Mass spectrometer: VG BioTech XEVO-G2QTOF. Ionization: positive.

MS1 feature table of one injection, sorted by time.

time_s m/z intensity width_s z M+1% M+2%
278 89.506 5.8e2 2 - - -
278 159.967 3.4e2 1 - - -
280 495.222 3.4e2 2 - - -
280 340.078 6.2e2 1 - - -
280 182.986 8.3e2 6 - - -
281 340.082 6.1e2 3 - - -
281 199.989 5.9e2 3 - - -
282 207.137 6.6e2 2 - - -
282 169.978 5.8e2 3 - - -
282 184.986 4.2e2 3 - - -
282 182.990 3.7e2 2 - - -
283 113.965 5.7e2 3 - - -
283 154.988 3.9e2 1 - - -
283 96.962 3.5e2 2 - - -
283 158.007 3.9e2 1 - - -
283 199.987 4.7e2 2 - - -
284 141.959 7.9e2 6 - - -
284 137.988 3.5e2 8 - - -
284 89.508 7.2e2 3 - - -
284 130.010 4.0e2 1 - - -
284 90.506 3.9e2 1 - - -
284 175.148 3.8e2 3 - - -
284 340.078 4.7e2 3 - - -
284 184.989 3.8e2 1 - - -
284 339.071 3.9e2 5 - - -
285 159.964 4.0e2 5 - - -
285 199.990 4.0e2 2 - - -
285 171.993 5.7e2 7 - - -
285 156.968 4.2e2 0 - - -
286 154.990 4.8e2 3 - - -
286 169.978 5.6e2 3 - - -
286 110.521 3.9e2 1 - - -
287 164.070 5.2e2 1 - - -
287 89.509 3.8e2 1 - - -
287 340.079 4.5e2 1 - - -
287 111.983 3.6e2 1 - - -
287 111.523 4.1e2 1 - - -
287 158.001 4.0e2 0 - - -
287 111.986 3.9e2 1 - - -
287 164.073 5.4e2 2 - - -
287 98.513 4.4e2 1 - - -
287 90.507 3.6e2 3 - - -
288 335.163 4.3e2 2 - - -
288 159.966 4.1e2 1 - - -
288 340.082 4.5e2 3 - - -
289 184.987 4.2e2 1 - - -
289 169.979 6.8e2 3 - - -
289 89.507 6.5e2 4 - - -
289 616.241 3.6e2 1 - - -
289 209.153 5.4e2 2 - - -
290 199.989 4.2e2 4 - - -
290 184.985 4.1e2 2 - - -
290 616.250 5.5e2 2 - - -
290 159.966 3.6e2 1 - - -
290 182.083 3.8e2 1 - - -
290 199.991 4.2e2 1 - - -
290 340.077 3.8e2 1 - - -
290 285.126 3.5e2 2 - - -
291 182.986 7.7e2 8 - - -
291 158.004 5.6e2 3 - - -
291 90.507 3.7e2 1 - - -
292 615.233 4.3e2 2 - - -
292 96.962 4.0e2 1 - - -
292 130.007 3.4e2 1 - - -
292 199.991 4.0e2 1 - - -
292 171.994 4.8e2 5 - - -
293 159.963 3.4e2 1 - - -
293 647.116 6.7e2 1 - - -
293 340.080 4.5e2 1 - - -
293 154.993 3.8e2 1 - - -
294 482.234 4.2e2 1 - - -
294 96.962 4.8e2 1 - - -
294 113.966 3.8e2 1 - - -
294 184.987 4.1e2 4 - - -
294 527.223 5.8e2 2 - - -
294 665.285 4.7e2 1 - - -
294 111.521 3.6e2 1 - - -
294 617.261 3.5e2 2 - - -
295 124.076 4.2e2 2 - - -
295 794.343 3.9e2 1 - - -
295 593.184 3.8e2 1 - - -
295 242.120 3.4e2 1 - - -
295 241.205 3.7e2 1 - - -
295 89.504 4.1e2 1 - - -
295 665.281 4.7e2 1 - - -
295 199.990 4.2e2 1 - - -
295 368.110 4.8e2 1 - - -
296 154.991 4.4e2 3 - - -
296 371.126 3.7e2 2 - - -
296 225.078 3.4e2 2 - - -
296 182.984 6.0e2 1 - - -
296 638.253 5.3e2 1 - - -
296 208.063 3.4e2 1 - - -
296 615.172 4.5e2 2 - - -
297 809.332 5.2e2 3 - - -
297 182.986 6.5e2 3 - - -
297 208.072 4.1e2 2 - - -
297 592.188 7.1e2 0 - - -
297 89.507 6.1e2 2 - - -
297 647.135 5.2e2 1 - - -
297 159.962 3.7e2 1 - - -
297 457.210 7.4e2 2 1 28 -
297 96.962 3.9e2 1 - - -
298 158.001 4.5e2 1 - - -
298 165.094 3.5e2 1 - - -
298 171.151 5.1e2 1 - - -
299 158.004 5.9e2 2 - - -
299 199.990 4.5e2 2 - - -
299 171.994 5.5e2 2 - - -
300 113.964 5.3e2 2 - - -
300 111.522 4.2e2 2 - - -
300 90.507 3.9e2 2 - - -
300 141.960 8.7e2 1 - - -
300 89.504 3.9e2 1 - - -
300 156.967 3.6e2 3 - - -
301 439.197 7.6e2 1 - - -
301 137.988 4.1e2 3 - - -
301 207.159 6.6e2 1 - - -
301 421.180 4.2e2 1 - - -
301 192.149 4.4e2 2 - - -
301 369.122 6.6e2 2 - - -
301 241.205 4.5e2 2 - - -
302 421.190 4.7e2 1 - - -
302 229.141 3.9e2 2 - - -
302 457.209 6.5e2 2 - - -
302 421.187 4.7e2 1 - - -
302 156.970 3.6e2 1 - - -
302 133.102 6.3e2 3 - - -
302 90.508 3.8e2 2 - - -
302 159.966 3.9e2 1 - - -
303 439.194 7.7e2 1 - - -
303 421.192 3.6e2 1 - - -
303 158.005 4.2e2 3 - - -
303 619.279 3.8e2 2 - - -
303 811.344 3.6e2 2 - - -
304 171.148 4.3e2 2 - - -
305 225.149 3.7e2 1 - - -
305 601.279 5.2e2 1 - - -
305 207.139 3.4e2 1 - - -
306 512.208 4.2e2 1 1 48 -
306 329.100 6.4e2 1 - - -
306 313.601 3.6e2 2 - - -
306 122.062 4.0e2 2 - - -
306 664.332 3.7e2 1 - - -
306 313.122 3.5e2 2 - - -
306 253.577 3.5e2 1 - - -
306 171.147 3.4e2 2 - - -
306 328.598 6.7e2 2 - - -
306 1238.524 6.1e2 1 - - -
306 141.079 5.1e2 2 - - -
306 577.295 4.6e2 2 - - -
307 622.284 7.0e2 1 1 29 -
307 301.137 6.7e2 3 - - -
307 338.103 6.5e2 2 - - -
307 327.594 5.8e2 3 - - -
307 513.202 5.7e2 2 - - -
307 591.279 4.8e2 1 - - -
307 314.101 4.2e2 2 - - -
307 307.122 6.7e2 2 - - -
307 124.076 5.9e2 2 - - -
307 664.336 5.7e2 0 1 48 -
307 641.264 3.6e2 1 - - -
307 1192.538 3.6e2 1 - - -
307 617.264 6.0e2 3 1 46 -
307 646.234 5.5e2 2 2 53 -
307 226.615 3.8e2 3 - - -
307 90.509 3.4e2 1 - - -
307 329.098 8.6e2 2 2 58 -
307 313.117 6.0e2 1 - - -
307 164.071 4.3e2 1 - - -
307 603.264 3.6e2 1 - - -
307 674.205 5.7e2 0 1 58 -
307 468.212 4.8e2 1 - - -
307 314.107 4.3e2 1 - - -
307 645.735 6.0e2 1 - - -
307 674.194 4.2e2 2 - - -
307 622.275 3.7e2 1 - - -
307 182.084 5.8e2 2 - - -
307 667.262 3.8e2 1 - - -
307 664.332 3.8e2 1 - - -
307 288.146 3.9e2 1 2 58 -
307 591.286 5.2e2 1 - - -
307 184.988 3.8e2 2 - - -
308 337.100 8.7e2 2 - - -
308 622.287 4.3e2 1 - - -
308 141.077 4.1e2 1 - - -
308 288.150 3.8e2 1 - - -
308 159.962 3.6e2 1 - - -
308 182.080 4.4e2 1 - - -
308 673.211 4.0e2 1 - - -
308 576.296 8.0e2 1 - - -
308 636.276 5.3e2 1 - - -
308 90.507 4.3e2 3 - - -
308 313.600 3.4e2 0 - - -
308 199.990 4.6e2 1 - - -
308 336.594 4.7e2 2 - - -
308 313.121 3.7e2 1 - - -
308 110.521 4.1e2 1 - - -
309 158.004 5.4e2 3 - - -
309 165.091 3.3e2 2 - - -
309 127.041 4.1e2 2 - - -
309 171.997 5.5e2 1 - - -
309 137.988 4.2e2 1 - - -
309 111.523 4.3e2 6 - - -
309 636.264 3.5e2 1 - - -
309 171.149 3.9e2 3 - - -
309 488.131 3.7e2 1 - - -
309 139.989 3.5e2 2 - - -
310 355.114 6.6e2 1 - - -
310 89.508 8.2e2 2 - - -
310 337.102 7.2e2 1 - - -
310 488.132 4.2e2 2 - - -
310 343.122 4.0e2 2 - - -
311 110.522 3.9e2 3 - - -
311 90.507 5.2e2 1 - - -
311 171.152 5.0e2 1 - - -
311 171.993 4.6e2 4 - - -
311 369.123 4.0e2 2 - - -
311 90.505 4.3e2 3 - - -
311 647.130 5.4e2 2 - - -
311 158.004 4.1e2 1 - - -
311 171.996 4.1e2 1 - - -
312 636.279 3.7e2 3 - - -
312 171.149 4.1e2 1 - - -
312 182.083 4.2e2 1 - - -
312 139.989 4.2e2 1 - - -
312 191.144 4.5e2 3 - - -
313 647.122 4.9e2 3 - - -
314 184.988 4.8e2 3 - - -
314 159.964 4.0e2 5 - - -
314 573.267 6.5e2 3 - - -
314 619.252 3.3e2 1 - - -
314 137.988 3.9e2 4 - - -
314 601.264 4.2e2 5 - - -
315 154.991 6.2e2 2 - - -
315 90.506 5.8e2 1 - - -
315 110.520 3.4e2 1 - - -
315 171.151 3.6e2 1 - - -
316 171.993 5.2e2 5 - - -
316 158.004 4.5e2 3 - - -
316 156.968 4.0e2 9 - - -
316 199.990 6.6e2 1 - - -
317 543.215 6.6e2 1 - - -
317 184.985 3.9e2 1 - - -
317 807.347 7.6e2 2 - - -
317 543.206 6.8e2 2 1 29 -
317 96.963 4.1e2 1 - - -
317 158.005 4.5e2 3 - - -
317 90.508 4.4e2 1 - - -
317 357.147 3.4e2 1 - - -
317 619.279 5.9e2 3 1 26 -
317 808.341 3.8e2 0 - - -
318 823.329 5.6e2 2 - - -
318 823.342 6.9e2 2 1 50 -
318 184.987 4.1e2 1 - - -
318 90.504 4.2e2 1 - - -
319 171.994 5.5e2 5 - - -
319 543.208 5.1e2 0 - - -
319 137.988 4.0e2 3 - - -
319 647.124 4.3e2 4 - - -
319 98.513 3.3e2 4 - - -
320 169.979 6.1e2 1 - - -
321 543.219 6.3e2 2 - - -
321 403.177 3.6e2 3 - - -
321 156.967 3.5e2 3 - - -
321 90.507 3.4e2 1 - - -
321 543.201 5.1e2 1 1 50 17
321 335.062 4.0e2 2 - - -
321 199.989 5.1e2 2 - - -
321 111.524 3.9e2 1 - - -
321 481.206 3.5e2 1 - - -
322 96.962 4.1e2 7 - - -
323 110.522 3.6e2 3 - - -
323 90.508 3.4e2 0 - - -
323 89.507 7.1e2 2 - - -
323 137.989 4.0e2 1 - - -
323 184.987 5.7e2 3 - - -
323 113.018 3.6e2 1 - - -
324 130.007 3.9e2 1 - - -
324 191.147 4.2e2 1 - - -
324 647.128 4.9e2 1 - - -
325 182.986 8.5e2 17 - - -
325 191.148 4.8e2 1 - - -
325 184.986 5.1e2 2 - - -
326 209.154 5.1e2 2 - - -
326 111.987 3.8e2 1 - - -
326 156.966 3.8e2 2 - - -
326 139.989 3.7e2 1 - - -
326 98.513 4.9e2 1 - - -
326 171.995 5.2e2 1 - - -
326 647.129 3.4e2 2 - - -
327 158.003 6.3e2 2 - - -
327 90.507 5.5e2 2 - - -
328 366.040 4.1e2 2 - - -
328 199.986 3.5e2 1 - - -
328 159.964 4.2e2 7 - - -
328 189.091 5.2e2 3 - - -
328 163.112 5.9e2 2 - - -
328 207.102 3.8e2 2 - - -
328 110.522 3.6e2 1 - - -
329 133.102 8.1e2 3 - - -
329 526.210 3.5e2 2 - - -
329 171.150 3.7e2 5 - - -
329 596.121 5.1e2 2 - - -
330 192.147 6.3e2 1 - - -
330 130.010 3.4e2 0 - - -
330 89.507 6.8e2 5 - - -
330 161.098 7.1e2 1 - - -
330 96.962 3.8e2 3 - - -
330 184.985 3.9e2 1 - - -
331 543.200 6.1e2 1 - - -
331 199.989 4.0e2 1 - - -
331 635.273 3.5e2 1 - - -
331 199.993 3.5e2 1 - - -
331 89.511 4.8e2 1 - - -
332 111.523 6.2e2 1 - - -
332 96.961 4.1e2 3 - - -
332 113.018 3.6e2 1 - - -
333 199.987 5.0e2 1 - - -
333 139.989 4.7e2 0 - - -
333 156.968 4.0e2 1 - - -
333 182.986 8.4e2 5 - - -
334 184.985 5.4e2 1 - - -
334 207.062 3.7e2 1 - - -
335 156.965 6.2e2 1 - - -
335 634.304 4.2e2 2 - - -
335 345.149 3.7e2 1 - - -
335 164.071 3.8e2 1 - - -
335 159.965 3.9e2 1 - - -
335 526.215 3.6e2 3 - - -
336 182.081 4.5e2 2 - - -
336 634.293 6.8e2 2 - - -
336 345.139 3.4e2 1 - - -
336 159.965 3.8e2 2 - - -
336 199.988 4.5e2 3 - - -
337 171.994 6.4e2 4 - - -
337 130.008 3.7e2 1 - - -
337 156.966 4.4e2 1 - - -
338 156.965 4.0e2 1 - - -
338 154.988 4.1e2 1 - - -
338 110.522 3.6e2 3 - - -
339 184.986 5.3e2 3 - - -
339 207.065 5.0e2 5 - - -
339 90.506 6.3e2 3 - - -
339 139.989 3.6e2 1 - - -
339 90.509 4.2e2 1 - - -
340 163.113 3.7e2 3 - - -
340 649.291 6.4e2 1 - - -
340 199.991 5.5e2 1 - - -
340 191.144 6.0e2 3 - - -
340 601.266 5.2e2 1 - - -
341 648.270 4.3e2 1 - - -
341 98.513 5.9e2 1 - - -
341 587.285 5.2e2 2 - - -
341 179.107 6.4e2 2 - - -
341 130.010 3.9e2 1 - - -
341 663.261 7.7e2 1 - - -
341 663.271 8.0e2 2 - - -
341 631.279 4.7e2 2 - - -
341 199.984 3.8e2 2 - - -
341 648.278 5.3e2 3 - - -
342 649.280 4.8e2 1 - - -
342 159.964 4.4e2 3 - - -
342 111.986 3.9e2 1 - - -
342 182.082 3.5e2 2 - - -
342 130.008 3.7e2 0 - - -
342 184.983 3.8e2 2 - - -
342 631.272 5.3e2 2 - - -
343 111.519 3.4e2 2 - - -
343 113.019 3.5e2 2 - - -
345 137.989 5.3e2 11 - - -
345 171.152 4.3e2 2 - - -
346 141.961 5.5e2 1 - - -
346 171.149 3.5e2 1 - - -
346 111.521 5.5e2 4 - - -
346 113.965 7.5e2 1 - - -
347 184.984 5.3e2 1 - - -
347 96.962 4.7e2 1 - - -
347 171.151 4.9e2 1 - - -
348 182.988 6.6e2 1 - - -
348 139.991 5.2e2 1 - - -
348 110.522 3.8e2 1 - - -
348 112.520 3.8e2 1 - - -
348 199.989 4.8e2 2 - - -
348 156.967 4.6e2 2 - - -
348 171.994 6.2e2 8 - - -
350 159.964 4.6e2 1 - - -
351 154.991 4.9e2 3 - - -
351 207.064 3.8e2 1 - - -
351 285.124 4.9e2 2 - - -
351 156.967 3.8e2 2 - - -
352 137.989 3.9e2 3 - - -
352 139.987 4.0e2 1 - - -
352 184.986 6.1e2 2 - - -
353 98.513 3.9e2 1 - - -
353 110.523 6.4e2 1 - - -
353 207.067 4.3e2 2 - - -
354 111.523 5.1e2 1 - - -
354 171.146 3.5e2 1 - - -
354 184.988 6.8e2 2 - - -
